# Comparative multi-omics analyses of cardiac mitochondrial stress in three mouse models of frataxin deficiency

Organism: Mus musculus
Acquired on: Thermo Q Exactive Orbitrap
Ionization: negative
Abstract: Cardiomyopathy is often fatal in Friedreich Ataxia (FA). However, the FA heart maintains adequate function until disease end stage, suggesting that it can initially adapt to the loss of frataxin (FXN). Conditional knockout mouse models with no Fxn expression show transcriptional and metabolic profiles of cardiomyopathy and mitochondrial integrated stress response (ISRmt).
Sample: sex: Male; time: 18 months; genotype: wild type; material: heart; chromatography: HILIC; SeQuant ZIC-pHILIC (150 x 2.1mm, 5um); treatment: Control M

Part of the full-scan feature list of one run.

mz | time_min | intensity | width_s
89.024 | 10.29 | 1.0e7 | 17
271.004 | 10.31 | 6.0e5 | 32
165.040 | 10.31 | 3.6e5 | 20
167.021 | 10.33 | 1.6e6 | 10
108.012 | 10.33 | 1.0e6 | 10
292.036 | 10.36 | 1.0e6 | 8
79.957 | 10.38 | 4.6e5 | 5
117.019 | 10.41 | 1.5e6 | 141
114.020 | 10.41 | 3.3e5 | 42
124.002 | 10.43 | 2.5e6 | 12
88.004 | 10.43 | 1.1e6 | 13
123.970 | 10.43 | 1.0e6 | 8
206.010 | 10.43 | 2.6e5 | 24
123.999 | 10.45 | 3.9e5 | 12
88.040 | 10.47 | 1.8e6 | 36
106.981 | 10.47 | 1.9e5 | 18
124.043 | 10.49 | 1.2e6 | 5
124.015 | 10.49 | 5.3e5 | 15
123.818 | 10.49 | 2.9e5 | 16
123.997 | 10.49 | 2.9e5 | 12
936.601 | 10.49 | 2.7e5 | 14
811.586 | 10.49 | 2.7e5 | 13
124.017 | 10.49 | 2.5e5 | 18
249.011 | 10.49 | 2.1e5 | 14
123.996 | 10.49 | 1.6e5 | 16
499.051 | 10.51 | 6.0e6 | 13
874.094 | 10.51 | 1.1e6 | 14
250.020 | 10.51 | 4.0e5 | 14
124.007 | 10.53 | 3.7e8 | 16
249.022 | 10.53 | 4.3e7 | 14
125.010 | 10.53 | 8.5e6 | 16
125.007 | 10.53 | 2.9e6 | 16
624.065 | 10.53 | 2.2e6 | 13
79.957 | 10.53 | 2.0e6 | 16
749.079 | 10.53 | 1.5e6 | 14
125.004 | 10.53 | 1.3e6 | 15
999.107 | 10.53 | 5.3e5 | 16
874.594 | 10.53 | 2.0e5 | 12
374.036 | 10.55 | 5.3e5 | 13
124.011 | 10.57 | 2.7e6 | 16
124.013 | 10.57 | 1.1e6 | 16
270.076 | 10.57 | 8.9e5 | 14
145.067 | 10.57 | 3.7e5 | 15
145.055 | 10.57 | 3.6e5 | 9
125.035 | 10.57 | 2.2e5 | 24
89.024 | 10.59 | 9.0e6 | 13
124.002 | 10.59 | 2.4e6 | 14
127.051 | 10.59 | 2.0e6 | 11
291.131 | 10.59 | 1.7e5 | 12
145.062 | 10.61 | 5.8e7 | 15
146.065 | 10.61 | 3.3e6 | 15
124.003 | 10.61 | 1.6e6 | 8
116.035 | 10.61 | 6.0e5 | 41
146.059 | 10.63 | 4.5e5 | 15
109.041 | 10.63 | 4.1e5 | 196
111.020 | 10.63 | 3.2e5 | 131
403.555 | 10.63 | 2.6e5 | 24
87.009 | 10.65 | 4.9e5 | 21
113.055 | 10.67 | 4.3e5 | 18
89.024 | 10.69 | 8.8e6 | 5
89.024 | 10.75 | 8.8e6 | 20
130.087 | 10.75 | 4.4e5 | 65
468.139 | 10.77 | 2.8e5 | 8
181.038 | 10.79 | 2.4e5 | 12
181.966 | 10.79 | 1.9e5 | 15
74.025 | 10.81 | 3.8e6 | 6
787.115 | 10.81 | 4.4e5 | 11
119.976 | 10.81 | 4.4e5 | 19
117.019 | 10.83 | 1.6e6 | 64
88.004 | 10.83 | 1.1e6 | 19
135.030 | 10.83 | 7.7e5 | 18
379.101 | 10.83 | 6.1e5 | 11
116.035 | 10.83 | 5.9e5 | 23
226.996 | 10.83 | 5.8e5 | 20
101.024 | 10.83 | 4.9e5 | 66
145.014 | 10.83 | 4.3e5 | 22
112.999 | 10.83 | 4.2e5 | 49
103.040 | 10.83 | 4.0e5 | 47
90.028 | 10.83 | 3.0e5 | 125
111.020 | 10.83 | 2.8e5 | 29
133.014 | 10.83 | 2.3e5 | 22
294.083 | 10.83 | 1.5e5 | 10
131.046 | 10.85 | 8.5e6 | 11
662.101 | 10.85 | 2.4e6 | 13
179.056 | 10.85 | 1.1e6 | 11
173.009 | 10.85 | 1.0e6 | 17
113.036 | 10.85 | 7.3e5 | 13
114.019 | 10.85 | 5.5e5 | 18
105.019 | 10.85 | 3.2e5 | 133
300.039 | 10.85 | 1.6e5 | 23
166.029 | 10.85 | 1.5e5 | 16
74.025 | 10.87 | 4.4e6 | 13
698.078 | 10.87 | 1.5e6 | 12
540.053 | 10.87 | 1.1e6 | 12
576.030 | 10.87 | 4.9e5 | 12
167.023 | 10.87 | 1.9e5 | 11
993.653 | 10.87 | 1.7e5 | 7
211.001 | 10.87 | 1.6e5 | 12
195.051 | 10.89 | 2.6e6 | 15
191.020 | 10.89 | 1.7e6 | 23
662.602 | 10.89 | 1.4e5 | 9
146.046 | 10.91 | 2.1e5 | 17
165.040 | 10.93 | 2.1e6 | 13
377.085 | 10.93 | 9.2e5 | 12
208.934 | 10.93 | 7.4e5 | 11
225.099 | 10.93 | 5.0e5 | 11
154.062 | 10.93 | 3.7e5 | 18
318.076 | 10.93 | 3.4e5 | 10
210.931 | 10.93 | 3.3e5 | 11
209.030 | 10.93 | 2.7e5 | 22
130.957 | 10.93 | 2.5e5 | 13
720.060 | 10.93 | 1.9e5 | 11
135.895 | 10.93 | 1.5e5 | 23
96.970 | 10.95 | 2.0e6 | 20
134.895 | 10.95 | 1.3e6 | 23
147.030 | 10.95 | 1.2e6 | 33
87.009 | 10.95 | 6.1e5 | 47
137.986 | 10.95 | 1.5e5 | 26
104.035 | 10.97 | 4.1e6 | 6
214.048 | 10.97 | 1.8e6 | 11
136.891 | 10.97 | 4.2e5 | 23
80.917 | 10.97 | 3.5e5 | 12
99.009 | 10.97 | 3.0e5 | 21
102.020 | 10.97 | 2.2e5 | 413
161.009 | 10.97 | 1.8e5 | 18
92.928 | 10.97 | 1.5e5 | 13
210.065 | 10.99 | 3.6e5 | 7
78.919 | 10.99 | 3.4e5 | 12
305.045 | 10.99 | 2.4e5 | 21
212.062 | 10.99 | 1.5e5 | 7
174.088 | 11.01 | 2.2e6 | 18
424.033 | 11.01 | 2.7e5 | 9
254.014 | 11.01 | 1.9e5 | 7
256.012 | 11.01 | 1.7e5 | 7
360.087 | 11.03 | 5.4e5 | 10
471.070 | 11.03 | 3.1e5 | 7
404.014 | 11.05 | 2.5e5 | 10
521.151 | 11.05 | 2.2e5 | 14
427.979 | 11.05 | 1.6e5 | 7
425.982 | 11.05 | 1.5e5 | 7
110.025 | 11.07 | 3.6e5 | 152
538.082 | 11.07 | 2.6e5 | 14
715.100 | 11.07 | 1.5e5 | 13
112.985 | 11.09 | 1.3e6 | 24
299.037 | 11.09 | 1.8e5 | 16
346.078 | 11.11 | 2.9e5 | 13
73.794 | 11.11 | 2.1e5 | 13
664.117 | 11.13 | 5.1e6 | 13
693.118 | 11.13 | 3.8e6 | 12
131.082 | 11.13 | 7.7e5 | 17
77.016 | 11.13 | 1.5e5 | 12
346.055 | 11.15 | 4.4e7 | 13
428.058 | 11.17 | 1.9e5 | 13
88.004 | 11.19 | 1.3e6 | 40
141.017 | 11.19 | 1.1e6 | 16
110.025 | 11.19 | 3.6e5 | 11
529.121 | 11.19 | 2.0e5 | 11
286.060 | 11.21 | 9.8e5 | 14
122.025 | 11.21 | 3.4e5 | 80
633.123 | 11.21 | 1.7e5 | 12
242.080 | 11.23 | 1.6e6 | 13
168.043 | 11.23 | 7.6e5 | 13
653.139 | 11.27 | 1.5e6 | 11
377.113 | 11.27 | 1.6e5 | 12
306.076 | 11.32 | 1.9e7 | 15
126.031 | 11.32 | 4.4e5 | 150
613.159 | 11.38 | 4.4e5 | 11
328.058 | 11.38 | 3.2e5 | 15
155.001 | 11.40 | 3.0e5 | 12
635.142 | 11.40 | 1.5e5 | 10
75.009 | 11.42 | 8.5e5 | 40
89.024 | 11.44 | 7.2e6 | 31
195.051 | 11.44 | 1.5e6 | 13
324.093 | 11.44 | 9.0e5 | 12
116.035 | 11.44 | 5.9e5 | 386
431.091 | 11.44 | 2.2e5 | 13
175.025 | 11.46 | 1.9e5 | 10
304.078 | 11.48 | 2.1e5 | 13
146.036 | 11.50 | 1.5e5 | 13
196.028 | 11.52 | 1.0e6 | 13
141.017 | 11.52 | 9.4e5 | 5
168.027 | 11.52 | 1.9e5 | 17
228.049 | 11.52 | 1.7e5 | 16
293.099 | 11.52 | 1.6e5 | 12
146.046 | 11.54 | 1.2e8 | 11
102.056 | 11.54 | 2.8e6 | 12
147.043 | 11.54 | 4.6e5 | 12
128.035 | 11.56 | 1.3e7 | 41
286.060 | 11.58 | 2.3e6 | 12
315.081 | 11.58 | 1.2e6 | 12
146.041 | 11.58 | 6.6e5 | 11
337.063 | 11.58 | 2.6e5 | 12
682.127 | 11.58 | 2.5e5 | 13
308.098 | 11.58 | 1.9e5 | 10
331.046 | 11.58 | 1.9e5 | 14
245.971 | 11.58 | 1.8e5 | 14
166.018 | 11.60 | 1.7e5 | 12
272.054 | 11.62 | 3.9e5 | 11
766.106 | 11.62 | 2.4e5 | 15
382.550 | 11.64 | 1.2e6 | 15
121.029 | 11.64 | 6.9e5 | 110
229.083 | 11.64 | 3.0e5 | 13
252.055 | 11.64 | 2.5e5 | 12
98.025 | 11.64 | 2.0e5 | 420
218.067 | 11.64 | 1.6e5 | 15
301.065 | 11.66 | 3.5e5 | 7
251.052 | 11.66 | 1.5e5 | 17
132.025 | 11.68 | 3.2e5 | 6
547.121 | 11.68 | 3.1e5 | 11
267.072 | 11.68 | 1.4e5 | 14
89.024 | 11.70 | 6.9e6 | 13
88.004 | 11.72 | 1.2e6 | 58
151.015 | 11.72 | 1.1e6 | 21
141.017 | 11.72 | 1.1e6 | 5
165.019 | 11.72 | 1.0e6 | 16
253.050 | 11.72 | 3.7e5 | 12
132.025 | 11.72 | 3.4e5 | 11
620.136 | 11.72 | 1.8e5 | 10
88.040 | 11.74 | 1.1e6 | 25
132.030 | 11.76 | 5.0e7 | 15
89.024 | 11.76 | 6.2e6 | 13
133.033 | 11.76 | 2.2e6 | 15
115.004 | 11.78 | 6.4e5 | 16
122.025 | 11.78 | 3.4e5 | 26
155.002 | 11.78 | 2.6e5 | 19
105.960 | 11.78 | 1.8e5 | 237
287.049 | 11.80 | 9.6e5 | 14
231.062 | 11.80 | 2.1e5 | 13
132.037 | 11.82 | 1.4e5 | 19
188.056 | 11.84 | 1.8e5 | 13
161.045 | 11.91 | 2.5e5 | 13
225.061 | 11.91 | 1.9e5 | 18
215.033 | 11.93 | 2.5e5 | 8
204.051 | 11.93 | 1.8e5 | 8
149.994 | 11.95 | 3.7e6 | 318
239.077 | 11.95 | 2.4e6 | 18
179.056 | 11.95 | 1.7e6 | 16
304.044 | 11.95 | 6.6e5 | 6
116.072 | 11.95 | 3.3e5 | 357
200.056 | 11.95 | 3.1e5 | 8
324.087 | 11.95 | 1.9e5 | 8
248.983 | 11.95 | 1.4e5 | 8
221.025 | 11.97 | 1.8e5 | 113
78.959 | 11.97 | 1.6e5 | 5
270.932 | 12.01 | 7.8e5 | 16
365.002 | 12.01 | 2.6e5 | 18
402.986 | 12.01 | 2.4e5 | 12
253.009 | 12.01 | 2.3e5 | 19
89.024 | 12.05 | 5.7e6 | 6
175.024 | 12.05 | 2.1e5 | 16
171.006 | 12.08 | 3.4e7 | 14
343.020 | 12.08 | 1.5e7 | 12
515.033 | 12.08 | 1.1e6 | 10
401.025 | 12.08 | 3.3e5 | 12
537.015 | 12.08 | 2.6e5 | 14
155.002 | 12.08 | 2.3e5 | 5
312.025 | 12.08 | 2.2e5 | 15
140.012 | 12.10 | 2.3e6 | 18
229.012 | 12.10 | 6.0e5 | 14
78.959 | 12.10 | 4.4e5 | 18
133.052 | 12.10 | 3.6e5 | 386
171.012 | 12.12 | 1.6e5 | 14
156.030 | 12.14 | 1.9e5 | 406
558.064 | 12.16 | 5.9e5 | 13
415.041 | 12.16 | 1.5e5 | 13
174.040 | 12.20 | 4.8e6 | 14
363.033 | 12.20 | 1.1e6 | 25
495.042 | 12.20 | 3.9e5 | 10
382.041 | 12.22 | 1.5e5 | 8
381.044 | 12.24 | 5.7e5 | 24
155.002 | 12.24 | 2.6e5 | 20
210.028 | 12.29 | 1.7e6 | 13
323.028 | 12.29 | 1.1e6 | 13
192.018 | 12.31 | 1.6e5 | 11
303.032 | 12.33 | 7.3e5 | 14
426.022 | 12.35 | 4.6e6 | 14
255.075 | 12.35 | 6.9e5 | 16
316.034 | 12.35 | 2.0e5 | 18
129.019 | 12.39 | 2.0e6 | 23
209.030 | 12.39 | 9.2e5 | 19
401.057 | 12.39 | 4.2e5 | 14
419.068 | 12.39 | 2.3e5 | 14
218.030 | 12.39 | 1.5e5 | 60
191.020 | 12.41 | 2.9e6 | 19
147.030 | 12.41 | 2.6e6 | 33
243.027 | 12.41 | 8.6e5 | 15
87.009 | 12.41 | 6.5e5 | 64
239.034 | 12.41 | 4.9e5 | 15
89.024 | 12.43 | 5.8e6 | 35
119.035 | 12.43 | 2.6e6 | 126
606.074 | 12.43 | 1.3e6 | 15
75.009 | 12.43 | 8.4e5 | 53
383.046 | 12.43 | 3.1e5 | 14
302.533 | 12.45 | 2.2e5 | 14
333.059 | 12.47 | 1.8e5 | 13
101.024 | 12.50 | 6.4e5 | 67
445.053 | 12.50 | 5.7e5 | 11
96.969 | 12.52 | 3.4e6 | 4
224.023 | 12.54 | 1.3e6 | 8
347.039 | 12.54 | 7.1e5 | 14
78.959 | 12.54 | 4.7e5 | 4
298.024 | 12.54 | 3.4e5 | 20
288.996 | 12.54 | 3.1e5 | 7
307.007 | 12.54 | 2.5e5 | 6
523.999 | 12.56 | 2.2e5 | 12
485.101 | 12.56 | 1.8e5 | 15
78.959 | 12.58 | 1.6e6 | 4
99.009 | 12.58 | 1.1e6 | 7
268.983 | 12.58 | 4.3e5 | 14
229.012 | 12.58 | 3.4e5 | 14
445.017 | 12.58 | 2.8e5 | 9
117.053 | 12.58 | 2.2e5 | 10
117.012 | 12.58 | 1.8e5 | 11
116.987 | 12.58 | 1.6e5 | 9
112.052 | 12.60 | 1.9e6 | 203
87.009 | 12.60 | 5.1e5 | 9
112.999 | 12.60 | 4.1e5 | 65
326.989 | 12.60 | 2.5e5 | 12
117.019 | 12.62 | 7.3e7 | 15
128.035 | 12.62 | 4.6e6 | 6
73.029 | 12.62 | 1.9e6 | 15
214.996 | 12.62 | 9.4e5 | 12
88.004 | 12.64 | 1.2e6 | 7
390.900 | 12.64 | 1.1e6 | 16
101.024 | 12.64 | 6.2e5 | 9
132.946 | 12.64 | 4.0e5 | 16
488.877 | 12.64 | 3.7e5 | 15
194.946 | 12.66 | 2.8e7 | 15
176.936 | 12.66 | 9.4e6 | 14
292.923 | 12.66 | 7.6e6 | 16
78.959 | 12.66 | 1.9e6 | 7
117.015 | 12.66 | 4.3e5 | 9
111.020 | 12.66 | 2.8e5 | 379
117.052 | 12.66 | 2.3e5 | 12
174.947 | 12.66 | 2.1e5 | 18
116.985 | 12.66 | 1.9e5 | 7
322.044 | 12.66 | 1.5e5 | 12
96.969 | 12.68 | 2.9e7 | 6
128.035 | 12.68 | 4.5e6 | 125
414.846 | 12.68 | 5.9e5 | 15
110.025 | 12.68 | 3.8e5 | 86
586.854 | 12.68 | 1.9e5 | 15
512.822 | 12.70 | 7.1e5 | 15
412.882 | 12.70 | 5.8e5 | 25
178.972 | 12.70 | 2.5e5 | 47
610.798 | 12.70 | 1.7e5 | 16
152.996 | 12.70 | 1.5e5 | 117
314.905 | 12.72 | 4.6e5 | 42
294.927 | 12.72 | 1.8e5 | 16
510.859 | 12.75 | 1.7e5 | 25
96.973 | 12.75 | 1.5e5 | 13
138.019 | 12.77 | 2.8e5 | 406
122.025 | 12.79 | 3.4e5 | 65
88.004 | 12.81 | 1.2e6 | 24
454.976 | 12.81 | 2.8e5 | 19
74.025 | 12.83 | 2.6e5 | 31
135.945 | 12.83 | 1.6e5 | 25
134.047 | 12.87 | 1.3e6 | 282
130.087 | 12.87 | 3.6e5 | 26
259.022 | 12.89 | 3.6e6 | 20
356.999 | 12.89 | 2.0e6 | 19
196.895 | 12.89 | 7.2e5 | 21
519.052 | 12.89 | 2.0e5 | 12
135.030 | 12.96 | 2.7e5 | 23
101.024 | 13.00 | 6.4e5 | 287
103.004 | 13.00 | 4.3e5 | 13
207.014 | 13.02 | 1.8e5 | 19
145.014 | 13.04 | 1.6e5 | 13
89.024 | 13.07 | 5.2e6 | 36
216.928 | 13.07 | 2.5e5 | 45
75.009 | 13.09 | 8.4e5 | 29
151.015 | 13.17 | 9.5e5 | 62
132.973 | 13.17 | 1.6e5 | 8
119.035 | 13.20 | 2.6e6 | 291
133.008 | 13.20 | 3.9e5 | 9
230.991 | 13.20 | 3.0e5 | 17
133.021 | 13.20 | 1.8e5 | 17
134.017 | 13.22 | 2.7e6 | 17
133.019 | 13.22 | 4.5e5 | 17
133.018 | 13.22 | 3.5e5 | 15
252.973 | 13.22 | 2.1e5 | 12
122.025 | 13.24 | 3.3e5 | 12
133.014 | 13.26 | 5.9e7 | 18
275.022 | 13.26 | 1.1e6 | 13
274.025 | 13.26 | 2.6e5 | 13
308.992 | 13.26 | 2.4e5 | 12
127.015 | 13.30 | 3.3e5 | 277
116.007 | 13.30 | 1.6e5 | 23
362.051 | 13.32 | 9.3e5 | 15
71.014 | 13.32 | 2.4e5 | 22
168.991 | 13.32 | 1.7e5 | 22
393.044 | 13.34 | 1.9e5 | 14
78.959 | 13.34 | 1.6e5 | 35
115.004 | 13.37 | 3.8e6 | 14
88.004 | 13.39 | 1.1e6 | 78
122.025 | 13.39 | 3.7e5 | 19
74.025 | 13.39 | 2.4e5 | 257
259.022 | 13.41 | 7.3e6 | 15
96.969 | 13.41 | 2.2e6 | 10
565.047 | 13.41 | 9.6e5 | 15
